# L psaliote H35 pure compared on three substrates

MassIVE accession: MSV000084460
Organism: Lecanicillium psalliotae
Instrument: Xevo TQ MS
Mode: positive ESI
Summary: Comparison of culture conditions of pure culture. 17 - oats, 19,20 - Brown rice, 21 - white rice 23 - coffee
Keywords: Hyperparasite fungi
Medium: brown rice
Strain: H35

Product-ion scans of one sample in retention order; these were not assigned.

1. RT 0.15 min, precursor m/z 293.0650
peak_list = [
    (126.9880,37),
    (132.9989,30),
    (164.8675,28),
    (173.8733,77),
    (180.8693,88),
    (198.8828,41),
    (201.0446,85),
    (210.8831,60),
    (211.0304,28),
    (213.0197,57),
    (217.0178,39),
    (217.8573,44),
    (218.8654,51),
    (224.8776,27),
    (226.8790,100),
    (227.8730,46),
    (234.9221,34),
    (236.8770,67),
    (237.0373,43),
    (247.2453,39),
    (249.0345,33),
    (249.0478,35),
    (251.0480,42),
    (251.0668,37),
    (252.0852,51),
    (254.8736,48),
    (254.8934,74),
    (255.0680,81)
]

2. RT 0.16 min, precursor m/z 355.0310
peak_list = [
    (73.0484,29),
    (139.8698,27),
    (156.8879,45),
    (185.9978,30),
    (198.1569,34),
    (201.8647,49),
    (216.8615,28),
    (224.0442,52),
    (233.0260,30),
    (253.0560,38),
    (254.8661,91),
    (263.0013,58),
    (266.9972,100),
    (269.0814,37),
    (270.8212,40),
    (281.8535,31),
    (294.9190,53),
    (295.9526,50),
    (295.9710,31),
    (297.8292,45),
    (299.1296,40),
    (299.1665,28),
    (309.9559,33),
    (313.0750,28),
    (313.8549,30),
    (317.1005,52),
    (317.9902,32),
    (341.0164,30)
]

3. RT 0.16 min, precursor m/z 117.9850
peak_list = [
    (61.0068,20),
    (77.0372,30),
    (91.0502,100),
    (102.0175,85),
    (105.0769,30),
    (116.0555,21)
]

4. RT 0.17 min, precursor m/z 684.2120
peak_list = [
    (207.0299,23),
    (221.0829,54),
    (223.0744,13),
    (241.9220,13),
    (266.9948,12),
    (281.0493,23),
    (282.0608,14),
    (341.0097,47),
    (341.0261,42),
    (341.9978,16),
    (342.0195,35),
    (343.0080,13),
    (355.0631,100),
    (356.0650,30),
    (356.0867,13),
    (400.9816,18),
    (429.0871,31),
    (431.0842,26),
    (432.0743,11),
    (450.7642,14),
    (459.1540,13),
    (466.7927,12),
    (491.0657,27),
    (515.9187,11),
    (518.6797,15),
    (545.4165,16),
    (565.0447,20),
    (589.1799,12)
]

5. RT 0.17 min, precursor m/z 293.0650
peak_list = [
    (133.1001,20),
    (137.9627,18),
    (148.0919,19),
    (164.8983,23),
    (180.8692,56),
    (198.9673,18),
    (201.0410,13),
    (206.1893,15),
    (208.0087,13),
    (210.8805,14),
    (211.0714,15),
    (213.0168,16),
    (217.8535,15),
    (224.8710,25),
    (225.8808,13),
    (226.8759,100),
    (234.9068,38),
    (237.1677,14),
    (249.0406,20),
    (249.8607,21),
    (250.0413,19),
    (251.0380,15),
    (251.0798,31),
    (252.9645,13),
    (254.0769,23),
    (254.0899,17),
    (254.8810,39),
    (255.0724,52)
]

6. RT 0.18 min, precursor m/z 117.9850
peak_list = [
    (59.0682,15),
    (59.9911,23),
    (61.0076,13),
    (65.0359,100),
    (65.0597,6),
    (102.0164,38),
    (102.0363,15),
    (115.0561,44)
]

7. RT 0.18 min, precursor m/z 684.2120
peak_list = [
    (147.0686,12),
    (207.0331,25),
    (221.0923,21),
    (223.0869,12),
    (225.0371,11),
    (266.9984,12),
    (281.0494,19),
    (341.0199,100),
    (342.0175,23),
    (342.0356,19),
    (343.0192,26),
    (355.0720,92),
    (356.0706,10),
    (357.0751,11),
    (357.8794,14),
    (385.8232,31),
    (400.9807,11),
    (407.3115,10),
    (429.0929,52),
    (430.0764,10),
    (430.1000,20),
    (431.0832,17),
    (472.3322,10),
    (475.9986,11),
    (483.3352,13),
    (522.2321,10),
    (556.0253,13),
    (684.2072,9)
]

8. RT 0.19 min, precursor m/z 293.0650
peak_list = [
    (116.9624,31),
    (172.8674,31),
    (198.8802,23),
    (201.0390,50),
    (205.0209,32),
    (207.8279,25),
    (209.9654,37),
    (212.9871,62),
    (213.8722,24),
    (214.9145,28),
    (217.8604,100),
    (225.8828,22),
    (226.8677,25),
    (226.8783,75),
    (233.9067,29),
    (239.1733,25),
    (243.9008,24),
    (244.8834,25),
    (249.0409,51),
    (251.0340,60),
    (252.0771,91),
    (253.1044,31),
    (254.0963,39),
    (255.0688,95),
    (256.2622,24),
    (258.8665,25),
    (262.2161,29),
    (293.0626,22)
]

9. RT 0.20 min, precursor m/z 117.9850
peak_list = [
    (59.0757,100),
    (61.0075,24),
    (65.0428,14),
    (77.0412,36),
    (93.0654,14),
    (98.9849,30)
]

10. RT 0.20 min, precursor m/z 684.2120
peak_list = [
    (73.0484,8),
    (97.1021,9),
    (221.0862,48),
    (223.0692,16),
    (267.0023,17),
    (281.0512,21),
    (283.0465,9),
    (312.9256,8),
    (341.0188,57),
    (341.0424,8),
    (342.0133,46),
    (342.0271,22),
    (355.0684,100),
    (356.0674,30),
    (356.0920,13),
    (357.0598,29),
    (400.9843,11),
    (429.0730,23),
    (429.0967,56),
    (430.0967,20),
    (431.0847,11),
    (431.1028,8),
    (486.4504,13),
    (535.6065,12),
    (549.0016,13),
    (582.0303,8),
    (588.1235,22),
    (620.5129,13)
]

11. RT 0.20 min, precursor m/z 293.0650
peak_list = [
    (91.0539,43),
    (122.9851,42),
    (141.0118,41),
    (155.9864,46),
    (164.8988,100),
    (198.8836,57),
    (201.0447,64),
    (208.0568,57),
    (209.8800,74),
    (210.0296,45),
    (212.9841,44),
    (217.0339,58),
    (217.8609,100),
    (220.8939,41),
    (224.8794,49),
    (226.8772,96),
    (234.9217,65),
    (244.8903,54),
    (249.0370,82),
    (249.0514,48),
    (251.0501,53),
    (252.8911,53),
    (253.0502,62),
    (254.0446,47),
    (254.0833,43),
    (254.8661,77),
    (255.0702,84),
    (281.0430,78)
]

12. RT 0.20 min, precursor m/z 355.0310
peak_list = [
    (113.9631,22),
    (149.0186,44),
    (172.8633,27),
    (183.9883,32),
    (188.0295,26),
    (189.0331,32),
    (197.9934,22),
    (215.8849,24),
    (218.8643,28),
    (254.8726,56),
    (266.9910,27),
    (267.8768,26),
    (269.0365,50),
    (269.0780,23),
    (270.1024,24),
    (270.8297,26),
    (272.1006,22),
    (272.8873,24),
    (284.8496,29),
    (298.9627,25),
    (308.9517,23),
    (315.0901,34),
    (316.9081,32),
    (317.9527,35),
    (338.1996,23),
    (340.2462,29),
    (341.0218,100),
    (341.1250,27)
]

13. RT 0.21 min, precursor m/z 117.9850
peak_list = [
    (102.0171,100)
]

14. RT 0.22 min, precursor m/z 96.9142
peak_list = [
    (51.3226,35),
    (52.7415,36),
    (53.5592,33),
    (57.6260,35),
    (72.2507,32),
    (79.7694,100),
    (92.2609,51),
    (92.6957,30),
    (93.6420,76),
    (94.4644,39),
    (95.2282,31)
]

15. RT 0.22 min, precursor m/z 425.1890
peak_list = [
    (113.9678,37),
    (140.0768,24),
    (168.0635,30),
    (184.0204,25),
    (209.0149,25),
    (226.0665,20),
    (256.7909,31),
    (271.9562,21),
    (281.1506,27),
    (283.9407,21),
    (290.8346,25),
    (297.1472,31),
    (326.7838,35),
    (332.0128,42),
    (334.0175,80),
    (334.0338,30),
    (337.1685,30),
    (337.1876,100),
    (337.3211,21),
    (338.1917,26),
    (341.0222,29),
    (362.2060,31),
    (364.1031,22),
    (367.0247,22),
    (381.1701,27),
    (381.8779,34),
    (383.1840,35),
    (383.9516,27)
]

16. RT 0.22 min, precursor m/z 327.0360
peak_list = [
    (98.9844,2),
    (170.8638,2),
    (170.8735,2),
    (172.8616,24),
    (195.9299,3),
    (200.8789,5),
    (202.8727,23),
    (218.8736,6),
    (227.8764,2),
    (238.8925,2),
    (241.0552,2),
    (244.8583,3),
    (244.8701,2),
    (246.8628,58),
    (246.9850,3),
    (247.8640,5),
    (285.1019,100),
    (286.1084,19),
    (311.2058,3)
]

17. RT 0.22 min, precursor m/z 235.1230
peak_list = [
    (100.9917,32),
    (108.0700,18),
    (116.9656,27),
    (120.9726,20),
    (122.9324,19),
    (124.0735,16),
    (125.9808,21),
    (130.9621,16),
    (130.9810,21),
    (145.0101,25),
    (146.9764,32),
    (152.9051,15),
    (155.8812,16),
    (161.0605,18),
    (179.1090,22),
    (189.0468,26),
    (190.0476,18),
    (192.9800,36),
    (193.9317,40),
    (194.9554,100),
    (194.9857,53),
    (195.0910,46),
    (195.1144,17),
    (195.9660,15),
    (196.9171,16),
    (196.9983,30),
    (209.0703,18),
    (218.1399,19)
]

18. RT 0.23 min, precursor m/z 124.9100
peak_list = [
    (109.0496,100)
]

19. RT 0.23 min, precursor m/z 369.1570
peak_list = [
    (172.8649,14),
    (213.8877,16),
    (218.8665,13),
    (226.0768,16),
    (227.8616,10),
    (230.9843,12),
    (237.1123,12),
    (239.9001,22),
    (241.0895,10),
    (244.7776,14),
    (250.0333,12),
    (254.9959,11),
    (260.8754,20),
    (261.8231,11),
    (266.9981,67),
    (268.9865,25),
    (270.8264,17),
    (288.8874,10),
    (289.0480,11),
    (295.0887,11),
    (325.0987,11),
    (326.9613,16),
    (328.1420,10),
    (330.1759,13),
    (331.1617,12),
    (334.0458,11),
    (355.0682,100),
    (356.0732,21)
]

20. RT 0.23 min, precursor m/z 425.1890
peak_list = [
    (184.0383,47),
    (186.8975,36),
    (188.9133,35),
    (276.9250,33),
    (294.9775,31),
    (295.1949,73),
    (297.1343,35),
    (297.1488,51),
    (301.9359,35),
    (311.1815,40),
    (319.1858,59),
    (319.9077,54),
    (322.8041,30),
    (328.3051,31),
    (332.0033,30),
    (335.0138,69),
    (336.9369,45),
    (337.0004,48),
    (337.2048,44),
    (337.7446,64),
    (338.2054,43),
    (341.1350,29),
    (343.0228,35),
    (363.0398,100),
    (364.0346,39),
    (385.0338,36),
    (385.0674,30),
    (387.1783,30)
]

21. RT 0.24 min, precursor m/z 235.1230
peak_list = [
    (98.9711,5),
    (100.9920,45),
    (121.1037,6),
    (131.0072,8),
    (134.0869,6),
    (136.9308,28),
    (138.9951,6),
    (145.0177,64),
    (150.1170,5),
    (151.0123,11),
    (153.1185,8),
    (154.9220,6),
    (154.9965,18),
    (155.0123,8),
    (163.0298,5),
    (173.0109,6),
    (177.0755,11),
    (178.9003,10),
    (179.1090,27),
    (179.9054,11),
    (187.0539,5),
    (189.0445,100),
    (193.9311,7),
    (195.9057,5),
    (195.9294,18),
    (196.9976,7),
    (197.0467,5),
    (198.0521,5)
]

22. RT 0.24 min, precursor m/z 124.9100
peak_list = [
    (110.0190,100)
]

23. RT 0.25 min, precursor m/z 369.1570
peak_list = [
    (170.9235,7),
    (181.9020,8),
    (182.9035,19),
    (186.9183,7),
    (196.9743,18),
    (198.9515,12),
    (221.9566,6),
    (240.8757,9),
    (255.8656,12),
    (266.1087,8),
    (266.9897,14),
    (267.0041,42),
    (268.0028,11),
    (268.9767,9),
    (280.8582,7),
    (281.0493,7),
    (309.0570,8),
    (311.0067,7),
    (311.0698,8),
    (324.2141,7),
    (328.0838,11),
    (329.1228,15),
    (330.1778,7),
    (331.0920,10),
    (331.1645,8),
    (332.0069,8),
    (355.0519,27),
    (355.0697,100)
]

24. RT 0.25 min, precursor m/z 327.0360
peak_list = [
    (90.9779,74),
    (98.9853,100),
    (107.0927,35),
    (177.0949,20),
    (187.1077,11),
    (190.8654,29),
    (191.0370,11),
    (192.0724,21),
    (220.9369,36),
    (229.0951,15),
    (229.1069,29),
    (237.9974,32),
    (241.1973,21),
    (246.8709,10),
    (247.8687,18),
    (247.9031,21),
    (253.1144,12),
    (266.8765,16),
    (270.0049,11),
    (273.1474,20),
    (275.0774,23),
    (275.2389,15),
    (285.0986,52),
    (287.1164,14),
    (287.1660,15),
    (288.1586,11),
    (288.9331,12),
    (325.2332,19)
]

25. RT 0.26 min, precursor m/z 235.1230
peak_list = [
    (83.0479,55),
    (109.0998,23),
    (121.0970,40),
    (138.0629,51),
    (167.0912,69),
    (171.1157,28),
    (177.0583,27),
    (179.0676,30),
    (179.1039,38),
    (180.0958,49),
    (189.1596,8),
    (193.1297,14),
    (195.0782,36),
    (195.0907,69),
    (195.9291,14),
    (197.0807,35),
    (210.1440,42),
    (219.0680,24),
    (221.1085,24),
    (235.1214,100)
]

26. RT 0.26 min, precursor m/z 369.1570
peak_list = [
    (90.9768,26),
    (186.9137,10),
    (233.0710,8),
    (238.8972,9),
    (239.9078,18),
    (259.0548,15),
    (266.9886,18),
    (267.0053,7),
    (267.9972,17),
    (268.0150,8),
    (268.9893,12),
    (285.0003,6),
    (303.1161,6),
    (310.2265,10),
    (325.2190,11),
    (326.2082,7),
    (326.9568,11),
    (327.0799,28),
    (327.3480,7),
    (328.1500,9),
    (328.9698,8),
    (329.1665,12),
    (329.2389,19),
    (330.1733,8),
    (331.2064,16),
    (355.0684,100),
    (356.0739,24),
    (357.0643,12)
]

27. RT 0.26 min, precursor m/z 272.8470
peak_list = [
    (102.0434,45),
    (147.1174,27),
    (186.1126,44),
    (189.9409,23),
    (193.9042,49),
    (194.0944,68),
    (205.0461,100),
    (216.0105,34),
    (218.1359,52),
    (235.1335,49),
    (256.2137,42)
]

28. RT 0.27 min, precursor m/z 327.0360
peak_list = [
    (98.9856,100),
    (104.1045,16),
    (135.0002,23),
    (153.0789,21),
    (157.9021,15),
    (164.9300,39),
    (166.8801,27),
    (191.0405,15),
    (191.0693,46),
    (199.9881,19),
    (202.8740,39),
    (217.8627,22),
    (220.9238,29),
    (220.9419,17),
    (237.8875,29),
    (237.8980,32),
    (243.9384,14),
    (253.0024,46),
    (261.0225,14),
    (261.0993,17),
    (270.9677,36),
    (280.8880,27),
    (285.0955,41),
    (285.1865,17),
    (287.1587,64),
    (287.2032,26),
    (289.0948,34),
    (313.1306,32)
]

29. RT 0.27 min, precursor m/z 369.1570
peak_list = [
    (80.9476,10),
    (90.9760,35),
    (135.9164,10),
    (145.0099,10),
    (159.9907,50),
    (172.0405,12),
    (186.8918,13),
    (204.9178,11),
    (217.9290,69),
    (221.9154,15),
    (230.9381,11),
    (233.1108,11),
    (236.9055,12),
    (247.9314,10),
    (253.9959,15),
    (254.9037,36),
    (266.9976,61),
    (290.9662,16),
    (300.9155,11),
    (325.2143,10),
    (325.9703,17),
    (326.9742,100),
    (326.9857,40),
    (331.0300,34),
    (331.2375,19),
    (336.8566,12),
    (351.9427,12),
    (355.0677,74)
]

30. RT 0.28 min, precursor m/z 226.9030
peak_list = [
    (81.0755,5),
    (83.0864,5),
    (98.9755,8),
    (116.9549,5),
    (116.9949,5),
    (120.9643,7),
    (127.0641,8),
    (128.9623,11),
    (150.0177,6),
    (152.9978,9),
    (153.9654,5),
    (155.0803,6),
    (160.9198,6),
    (169.0643,8),
    (171.0632,5),
    (178.0613,5),
    (182.9716,6),
    (185.0346,9),
    (185.9967,5),
    (186.0799,17),
    (187.0792,100),
    (188.9740,6),
    (189.0969,84),
    (209.0793,7),
    (210.9811,6),
    (211.0260,7),
    (212.9880,6),
    (218.9953,6)
]

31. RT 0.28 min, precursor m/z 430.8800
peak_list = [
    (104.1024,4),
    (133.9881,12),
    (134.1110,5),
    (153.9348,4),
    (164.9285,4),
    (180.9562,5),
    (203.9453,5),
    (210.0214,9),
    (216.9875,6),
    (218.0065,4),
    (221.9594,4),
    (237.9305,6),
    (251.8790,10),
    (264.9728,4),
    (302.8084,4),
    (304.0450,4),
    (320.9175,5),
    (321.0102,5),
    (321.9311,6),
    (345.0122,6),
    (348.0034,5),
    (375.0270,20),
    (383.9499,7),
    (393.0541,4),
    (393.2979,100),
    (413.2729,5),
    (429.2500,5),
    (429.3235,4)
]

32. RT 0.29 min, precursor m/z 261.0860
peak_list = [
    (85.0267,6),
    (126.9878,6),
    (141.9424,9),
    (142.9509,17),
    (143.9941,7),
    (156.9551,11),
    (158.0453,7),
    (161.0233,6),
    (166.0543,8),
    (167.0412,10),
    (173.0485,9),
    (176.9777,9),
    (177.0276,6),
    (196.8603,8),
    (197.9473,6),
    (198.9796,32),
    (203.0200,10),
    (214.9910,7),
    (215.1799,8),
    (219.0853,9),
    (219.9670,7),
    (221.0540,7),
    (222.1166,6),
    (226.0634,18),
    (242.0173,10),
    (244.0792,100),
    (245.0848,23),
    (246.9781,10)
]

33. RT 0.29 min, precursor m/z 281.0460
peak_list = [
    (104.1050,5),
    (114.9483,5),
    (132.9583,13),
    (140.9667,6),
    (154.0536,5),
    (170.9726,7),
    (174.9667,6),
    (182.9760,9),
    (185.0403,5),
    (201.0465,31),
    (202.0496,39),
    (221.0183,32),
    (226.0668,11),
    (237.0029,46),
    (237.0161,11),
    (242.9634,16),
    (244.0790,100),
    (255.0154,5),
    (266.9969,6)
]

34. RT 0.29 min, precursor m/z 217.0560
peak_list = [
    (77.0390,21),
    (85.0663,6),
    (98.9814,14),
    (112.0882,8),
    (113.0204,8),
    (122.1056,8),
    (131.0011,22),
    (131.0183,11),
    (136.0092,12),
    (136.0651,9),
    (141.0099,48),
    (157.9314,7),
    (158.0789,5),
    (158.0871,15),
    (159.0284,5),
    (163.9729,10),
    (173.0733,7),
    (176.0530,15),
    (179.1067,5),
    (192.0473,6),
    (198.9771,8),
    (199.0873,8),
    (200.0432,5),
    (201.0458,100),
    (202.0645,6),
    (203.0318,8),
    (217.0563,16)
]

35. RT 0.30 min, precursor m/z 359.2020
peak_list = [
    (113.9488,16),
    (136.0649,33),
    (166.0496,23),
    (191.9977,15),
    (218.0316,18),
    (225.9666,100),
    (230.1023,62),
    (234.0772,15),
    (235.0872,54),
    (245.0006,21),
    (250.0039,24),
    (263.1109,38),
    (265.1067,18),
    (272.0788,32),
    (289.1107,23),
    (293.0367,14),
    (294.1413,80),
    (298.0842,64),
    (299.0975,20),
    (299.1093,30),
    (316.9997,18),
    (318.0290,15),
    (321.0138,36),
    (322.0134,23),
    (322.0335,25),
    (341.0050,15),
    (341.0243,51),
    (345.1003,18)
]

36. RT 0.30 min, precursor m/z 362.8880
peak_list = [
    (72.0789,28),
    (75.0226,27),
    (97.0675,19),
    (166.0579,52),
    (169.1319,44),
    (172.0211,44),
    (189.9842,65),
    (200.1140,18),
    (201.1224,23),
    (202.1042,21),
    (207.9875,18),
    (230.1046,24),
    (232.8618,18),
    (234.0729,65),
    (234.0994,78),
    (235.1035,22),
    (250.0038,100),
    (262.0049,44),
    (263.1139,23),
    (298.0889,21),
    (306.1314,19),
    (320.0185,64),
    (321.0166,40),
    (322.0280,24),
    (330.0602,27),
    (345.1041,19),
    (346.1158,37),
    (348.1088,27)
]

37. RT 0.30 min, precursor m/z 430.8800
peak_list = [
    (136.0552,21),
    (136.0661,38),
    (157.9999,18),
    (180.0920,37),
    (184.0595,23),
    (192.0060,22),
    (221.9762,23),
    (263.1067,22),
    (280.1025,36),
    (293.0594,22),
    (296.0416,18),
    (298.1084,100),
    (298.1272,23),
    (300.1194,26),
    (301.1065,28),
    (302.0894,33),
    (302.1241,24),
    (307.8118,20),
    (322.0309,31),
    (335.0243,30),
    (335.0465,24),
    (347.0320,18),
    (358.0869,21),
    (361.0091,31),
    (366.1105,31),
    (368.1277,28),
    (413.0067,20),
    (417.1572,20)
]

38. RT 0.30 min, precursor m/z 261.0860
peak_list = [
    (72.0799,10),
    (98.9718,15),
    (122.0524,14),
    (151.0757,15),
    (158.0966,14),
    (162.0793,17),
    (166.0446,13),
    (173.0127,13),
    (194.0763,16),
    (194.9607,18),
    (195.1141,16),
    (196.0054,14),
    (201.1183,54),
    (215.0502,18),
    (218.1030,31),
    (218.9920,20),
    (224.0973,11),
    (228.9721,12),
    (232.0876,39),
    (233.0044,10),
    (233.0658,19),
    (234.0687,12),
    (242.0780,100),
    (242.1126,10),
    (242.1530,12),
    (243.0865,49),
    (244.0847,13),
    (246.1099,13)
]

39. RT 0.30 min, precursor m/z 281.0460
peak_list = [
    (124.0371,7),
    (134.0527,2),
    (136.0616,100),
    (137.0645,9),
    (152.0581,6),
    (201.0469,6),
    (202.0498,13),
    (208.0796,2),
    (222.0677,3),
    (222.0781,3),
    (234.0831,2),
    (237.0041,3),
    (264.0691,2),
    (266.0509,2),
    (266.0667,3),
    (266.1025,49),
    (268.1159,3)
]

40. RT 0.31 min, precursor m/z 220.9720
peak_list = [
    (87.0396,27),
    (132.0427,30),
    (136.0543,56),
    (136.0642,76),
    (137.9654,19),
    (147.0250,22),
    (152.0555,100),
    (158.9532,48),
    (161.0754,28),
    (163.0254,39),
    (164.0620,22),
    (164.0730,33),
    (165.0584,28),
    (174.0648,42),
    (178.0731,29),
    (180.0858,30),
    (186.0831,47),
    (188.0420,30),
    (190.0368,27),
    (190.0909,46),
    (195.0779,23),
    (196.0805,39),
    (201.0546,20),
    (202.0393,23),
    (202.0538,36),
    (204.0809,83),
    (204.0925,62),
    (205.0845,40)
]

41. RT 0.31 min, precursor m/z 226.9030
peak_list = [
    (84.0842,19),
    (124.0869,91),
    (133.0529,35),
    (133.0604,17),
    (139.9922,25),
    (140.9922,20),
    (141.0012,22),
    (142.0271,17),
    (144.0622,26),
    (154.1226,17),
    (158.0028,19),
    (166.0459,45),
    (166.0571,46),
    (182.0776,31),
    (183.0846,25),
    (188.0123,19),
    (188.9888,100),
    (189.1114,20),
    (191.0300,17),
    (193.9575,20),
    (194.1088,18),
    (196.9902,17),
    (197.1091,33),
    (208.0550,17),
    (208.0843,28),
    (210.0791,21),
    (211.0124,20),
    (212.1012,18)
]

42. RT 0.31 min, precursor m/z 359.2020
peak_list = [
    (143.0334,24),
    (177.0605,21),
    (225.9739,37),
    (227.0663,31),
    (230.1123,33),
    (242.0772,84),
    (243.0839,31),
    (251.9773,24),
    (259.1114,49),
    (260.1122,100),
    (262.0064,21),
    (263.1092,56),
    (275.9890,20),
    (277.9737,48),
    (297.9182,26),
    (298.0664,19),
    (304.1308,20),
    (316.9738,24),
    (317.1106,40),
    (318.0002,21),
    (318.9655,32),
    (319.9877,43),
    (320.9734,22),
    (321.0271,26),
    (322.0223,64),
    (326.9650,33),
    (331.0871,23),
    (332.0965,22)
]

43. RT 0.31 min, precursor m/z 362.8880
peak_list = [
    (74.0215,32),
    (85.0646,24),
    (166.0508,39),
    (171.1434,30),
    (175.0437,32),
    (207.9986,33),
    (217.0519,25),
    (217.9958,29),
    (220.1169,99),
    (230.0944,33),
    (232.0794,28),
    (233.0575,25),
    (234.0697,100),
    (234.0957,77),
    (234.1355,68),
    (236.1100,30),
    (250.0028,75),
    (264.1059,25),
    (276.0018,29),
    (281.0672,26),
    (299.2534,29),
    (315.9396,42),
    (321.0193,43),
    (322.0310,30),
    (323.0237,36),
    (334.0742,30),
    (346.1739,29),
    (348.0977,39)
]

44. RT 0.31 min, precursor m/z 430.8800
peak_list = [
    (136.0632,41),
    (152.8949,40),
    (179.0540,30),
    (182.9849,29),
    (210.0774,67),
    (211.0322,34),
    (247.1141,28),
    (270.9820,36),
    (297.0222,34),
    (298.1189,65),
    (302.0889,46),
    (315.0951,38),
    (317.1216,31),
    (326.9691,47),
    (332.1198,100),
    (333.0219,45),
    (335.0386,36),
    (345.9865,30),
    (350.0813,36),
    (361.0127,74),
    (367.1489,29),
    (371.9976,37),
    (373.9947,31),
    (391.0233,44),
    (392.0309,28),
    (396.9861,27),
    (414.1534,36),
    (414.9525,43)
]

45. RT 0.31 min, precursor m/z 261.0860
peak_list = [
    (74.0253,35),
    (83.0500,30),
    (112.9905,26),
    (113.9693,31),
    (144.1015,34),
    (148.0627,27),
    (161.0466,26),
    (162.0545,35),
    (170.9785,29),
    (178.9533,35),
    (178.9672,28),
    (181.0294,72),
    (186.1000,25),
    (202.1045,29),
    (203.0567,29),
    (204.0251,33),
    (215.0569,29),
    (218.9789,27),
    (219.9913,36),
    (222.9939,34),
    (228.0642,53),
    (229.0904,38),
    (233.0681,52),
    (242.0820,100),
    (242.1107,31),
    (243.0490,27),
    (246.0097,30),
    (246.0343,45)
]

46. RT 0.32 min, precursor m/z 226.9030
peak_list = [
    (83.0114,13),
    (85.0588,11),
    (97.0477,15),
    (102.0584,10),
    (109.0505,19),
    (126.9485,11),
    (127.0278,12),
    (129.0478,11),
    (135.0076,11),
    (140.9931,27),
    (141.9739,13),
    (141.9932,25),
    (142.0258,11),
    (159.0889,11),
    (166.0467,79),
    (168.0615,20),
    (180.0690,16),
    (184.9862,25),
    (185.0446,12),
    (187.0367,12),
    (188.0359,13),
    (188.9860,100),
    (194.0549,11),
    (194.0846,16),
    (195.0504,15),
    (208.0323,10),
    (208.0625,17),
    (213.0946,18)
]

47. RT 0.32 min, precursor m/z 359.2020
peak_list = [
    (124.9686,10),
    (153.8988,13),
    (155.0058,13),
    (181.0271,10),
    (196.9737,11),
    (203.0518,33),
    (220.0753,12),
    (225.9702,11),
    (233.9862,18),
    (235.9650,14),
    (242.0815,100),
    (243.0804,22),
    (245.1010,10),
    (259.1071,100),
    (260.1115,82),
    (261.1193,14),
    (275.9964,35),
    (277.9711,15),
    (285.0010,12),
    (297.0111,13),
    (315.9314,15),
    (316.1471,45),
    (316.1600,10),
    (318.9760,24),
    (319.0048,10),
    (319.9897,53),
    (326.9682,12),
    (341.0201,12)
]

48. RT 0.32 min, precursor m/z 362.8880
peak_list = [
    (70.0659,30),
    (105.0715,18),
    (110.0611,27),
    (128.9646,21),
    (144.9956,28),
    (158.9948,18),
    (174.9707,22),
    (186.0395,20),
    (215.9775,37),
    (216.9845,38),
    (217.9915,44),
    (232.9781,100),
    (234.0724,60),
    (234.1314,31),
    (235.9649,77),
    (249.0055,19),
    (261.0040,27),
    (265.1219,20),
    (275.9872,38),
    (276.9675,85),
    (277.9668,34),
    (278.1096,24),
    (283.9761,18),
    (304.0049,19),
    (316.9337,19),
    (320.9978,20),
    (322.0243,35),
    (322.9949,23)
]

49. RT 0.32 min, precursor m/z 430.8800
peak_list = [
    (98.9821,32),
    (147.1144,27),
    (161.9712,26),
    (182.9589,26),
    (184.9643,29),
    (188.0273,30),
    (217.9902,47),
    (221.0809,31),
    (227.0151,29),
    (238.9782,68),
    (263.0056,34),
    (276.9958,32),
    (277.9721,49),
    (288.0523,27),
    (308.0090,29),
    (315.0381,29),
    (334.1440,79),
    (344.0112,32),
    (347.8146,48),
    (356.0345,29),
    (361.0075,51),
    (377.1770,39),
    (387.0643,28),
    (390.0142,28),
    (391.0275,48),
    (392.0253,100),
    (393.0272,44),
    (398.1883,51)
]

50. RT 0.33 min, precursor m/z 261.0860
peak_list = [
    (98.9763,37),
    (136.0556,27),
    (144.0430,26),
    (152.0180,16),
    (153.8755,15),
    (159.0027,18),
    (162.0554,100),
    (170.9767,30),
    (173.0111,18),
    (177.9983,20),
    (181.0233,26),
    (185.0667,15),
    (190.0332,54),
    (198.9748,13),
    (200.9879,34),
    (202.0087,13),
    (203.0820,16),
    (204.0233,22),
    (205.0445,18),
    (214.0565,17),
    (217.9942,21),
    (218.9952,76),
    (221.9920,23),
    (224.0175,17),
    (242.0851,30),
    (242.0984,15),
    (246.0408,21),
    (246.1203,14)
]

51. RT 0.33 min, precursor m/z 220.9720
peak_list = [
    (97.9686,46),
    (104.0486,25),
    (113.9688,16),
    (140.9685,64),
    (141.9586,48),
    (142.0160,21),
    (152.0561,29),
    (157.0051,20),
    (158.9677,18),
    (159.9714,25),
    (160.0411,38),
    (167.8601,16),
    (176.0340,54),
    (178.0521,19),
    (178.9960,26),
    (180.0630,25),
    (181.9732,15),
    (181.9907,34),
    (186.0733,17),
    (188.0262,32),
    (188.0378,100),
    (189.0541,16),
    (191.0454,18),
    (195.1258,27),
    (202.0489,56),
    (204.0875,63),
    (205.0609,44),
    (206.9726,18)
]
